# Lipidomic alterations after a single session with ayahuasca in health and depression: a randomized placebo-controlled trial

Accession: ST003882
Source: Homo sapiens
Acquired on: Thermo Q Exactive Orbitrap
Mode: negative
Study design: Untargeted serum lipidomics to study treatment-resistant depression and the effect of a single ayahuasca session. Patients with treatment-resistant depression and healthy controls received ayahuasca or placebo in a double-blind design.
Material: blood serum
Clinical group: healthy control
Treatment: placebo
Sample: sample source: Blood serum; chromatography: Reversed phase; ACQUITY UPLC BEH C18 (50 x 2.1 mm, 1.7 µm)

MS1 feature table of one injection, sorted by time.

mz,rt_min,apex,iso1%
531.2851,8.81,4.7e5,55
203.0295,8.81,1.8e5,-
509.3337,8.81,1.6e5,-
565.2677,8.82,2.0e5,-
173.1181,8.82,1.6e5,-
127.0401,8.82,1.5e5,-
418.9138,8.82,1.4e5,-
285.2708,8.84,2.5e5,-
558.3026,8.84,2.2e5,-
271.1190,8.84,1.9e5,-
466.0394,8.84,1.7e5,-
370.8693,8.84,1.6e5,-
327.2538,8.84,1.4e5,-
548.2971,8.84,1.3e5,-
341.1964,8.84,1.2e5,-
377.0036,8.85,2.0e5,-
125.0971,8.85,1.6e5,-
356.9649,8.85,1.5e5,-
766.2873,8.85,1.4e5,-
315.1810,8.85,1.3e5,-
371.1704,8.85,1.2e5,-
137.0274,8.86,3.8e5,-
379.2523,8.86,1.8e5,-
396.9836,8.86,1.7e5,-
517.3017,8.86,1.6e5,-
248.0800,8.86,1.6e5,-
194.9887,8.86,1.5e5,-
116.0799,8.86,1.4e5,-
415.1977,8.86,1.2e5,-
169.0170,8.86,9.9e4,-
367.3582,8.87,3.7e5,-
199.1340,8.87,2.2e5,-
333.1553,8.87,1.8e5,-
259.1188,8.87,1.7e5,-
741.2972,8.87,1.6e5,-
291.0076,8.87,1.3e5,-
363.0431,8.87,1.2e5,-
519.3494,8.88,2.3e5,-
345.1556,8.88,2.1e5,-
407.1867,8.88,1.4e5,-
803.2630,8.88,1.1e5,-
431.2282,8.90,1.9e5,-
123.9020,8.90,1.8e5,-
216.9191,8.90,1.6e5,-
239.0936,8.90,1.3e5,-
445.2659,8.91,3.8e5,-
369.3015,8.91,2.2e5,-
394.9813,8.91,2.2e5,-
466.0438,8.91,2.2e5,-
522.2391,8.91,1.9e5,-
163.0401,8.91,1.5e5,-
276.9315,8.91,1.4e5,-
112.0015,8.91,1.3e5,-
375.1661,8.91,1.3e5,-
418.3257,8.91,1.1e5,-
417.3408,8.92,3.2e5,-
211.1338,8.92,2.4e5,-
691.3394,8.92,1.8e5,-
209.9690,8.92,1.7e5,-
200.1738,8.92,1.7e5,-
257.1397,8.92,1.5e5,-
495.3179,8.92,1.5e5,-
199.0976,8.93,2.8e5,-
387.3297,8.93,2.2e5,-
141.0614,8.93,1.8e5,-
665.3169,8.93,1.5e5,-
215.1291,8.93,1.2e5,-
407.2934,8.94,2.2e5,-
392.9054,8.94,1.8e5,-
418.9135,8.94,1.7e5,-
633.4943,8.94,1.6e5,-
619.3255,8.94,1.4e5,-
366.2710,8.94,1.4e5,-
390.9144,8.94,1.2e5,-
616.2720,8.96,3.2e5,-
637.3055,8.96,2.1e5,-
257.2396,8.96,1.1e5,-
544.2314,8.97,3.7e5,-
855.5924,8.97,2.4e5,-
318.9951,8.97,1.6e5,-
203.9826,8.97,1.3e5,-
275.0266,8.97,1.1e5,-
217.0134,8.98,3.7e5,-
408.2868,8.98,1.9e5,-
567.2247,8.98,1.7e5,-
229.1445,8.98,1.5e5,-
490.8721,8.98,1.2e5,-
271.2282,8.98,1.1e5,-
621.2622,8.99,3.6e5,-
887.5645,8.99,3.6e5,-
479.3062,8.99,1.8e5,-
186.1137,8.99,1.7e5,-
541.3472,8.99,1.7e5,-
204.0263,8.99,1.5e5,-
517.3013,8.99,1.5e5,-
202.9968,8.99,1.3e5,-
693.3019,9.00,3.0e5,-
411.3484,9.00,1.6e5,-
375.2029,9.00,1.3e5,-
454.2921,9.02,3.5e5,-
283.1917,9.02,1.9e5,-
686.5689,9.02,1.8e5,-
364.9856,9.02,1.8e5,-
621.0023,9.02,1.6e5,-
389.1823,9.02,1.5e5,-
192.1395,9.02,1.4e5,-
157.0506,9.02,1.3e5,-
216.9944,9.03,3.4e5,-
565.2684,9.03,2.1e5,-
597.2180,9.03,2.0e5,-
255.1241,9.03,1.9e5,-
336.9099,9.03,1.8e5,-
509.3155,9.03,1.6e5,-
225.1132,9.03,1.5e5,-
280.9739,9.03,1.2e5,-
465.0332,9.04,3.9e5,31
508.4810,9.04,2.6e5,-
801.2633,9.04,2.4e5,-
327.1805,9.04,2.4e5,-
465.2351,9.04,2.3e5,-
510.3532,9.04,2.2e5,-
139.0070,9.04,2.0e5,-
577.5216,9.04,1.7e5,-
448.9975,9.04,1.3e5,-
173.0456,9.04,1.3e5,-
345.1919,9.04,1.1e5,-
329.1604,9.05,2.2e5,-
239.1288,9.05,2.0e5,-
588.3066,9.05,1.7e5,-
617.2707,9.05,1.4e5,-
137.0274,9.06,4.5e5,-
141.0226,9.06,3.6e5,-
563.2748,9.06,3.3e5,-
548.2975,9.06,2.2e5,-
217.0880,9.06,1.9e5,-
264.9463,9.06,1.5e5,-
209.9341,9.06,1.0e5,-
463.3280,9.08,2.6e5,-
717.4620,9.08,2.3e5,-
194.9887,9.08,2.0e5,-
209.0043,9.08,1.8e5,-
379.2519,9.08,1.5e5,-
347.1716,9.08,1.2e5,-
497.3157,9.09,2.9e5,-
548.2587,9.09,2.5e5,-
412.9511,9.09,1.7e5,-
466.5774,9.09,1.6e5,-
327.2541,9.09,1.5e5,-
289.1295,9.09,1.4e5,-
582.3770,9.10,2.6e5,-
767.2861,9.10,2.0e5,-
363.0430,9.10,1.6e5,-
407.1867,9.10,1.4e5,-
586.3338,9.11,2.5e5,-
331.1765,9.11,1.6e5,-
299.1497,9.11,1.6e5,-
173.0818,9.11,1.5e5,-
394.9810,9.11,1.5e5,-
495.3371,9.13,4.8e5,-
217.0134,9.13,4.1e5,-
641.2617,9.13,3.7e5,-
174.9924,9.13,1.5e5,-
449.0993,9.13,1.5e5,-
659.5493,9.14,2.0e5,-
677.2904,9.14,1.8e5,-
378.0588,9.14,1.6e5,-
298.1564,9.14,1.6e5,-
200.9452,9.14,1.6e5,-
215.1290,9.14,1.6e5,-
619.3252,9.14,1.6e5,-
442.9797,9.14,1.5e5,-
301.0108,9.14,1.4e5,-
315.1812,9.14,1.2e5,-
304.9642,9.15,2.4e5,-
216.9186,9.15,1.8e5,-
566.3799,9.15,1.8e5,-
465.3711,9.15,1.8e5,-
255.1238,9.15,1.0e5,-
339.3268,9.16,4.5e5,-
693.2475,9.17,4.7e5,-
778.5872,9.17,4.0e5,-
471.2910,9.17,3.9e5,-
465.5818,9.17,3.6e5,-
676.2923,9.17,3.2e5,-
681.3023,9.17,2.8e5,-
228.0454,9.17,2.8e5,-
802.2644,9.17,2.0e5,-
691.5604,9.17,1.9e5,-
793.5673,9.17,1.8e5,-
743.2923,9.17,1.6e5,-
227.1292,9.17,1.5e5,-
642.2629,9.17,1.5e5,-
375.2027,9.17,1.2e5,-
269.0134,9.17,1.2e5,-
549.2957,9.17,1.1e5,-
239.0958,9.17,1.1e5,-
602.3103,9.18,4.6e5,-
466.2652,9.18,1.7e5,-
224.9929,9.18,1.5e5,-
159.1027,9.18,1.5e5,-
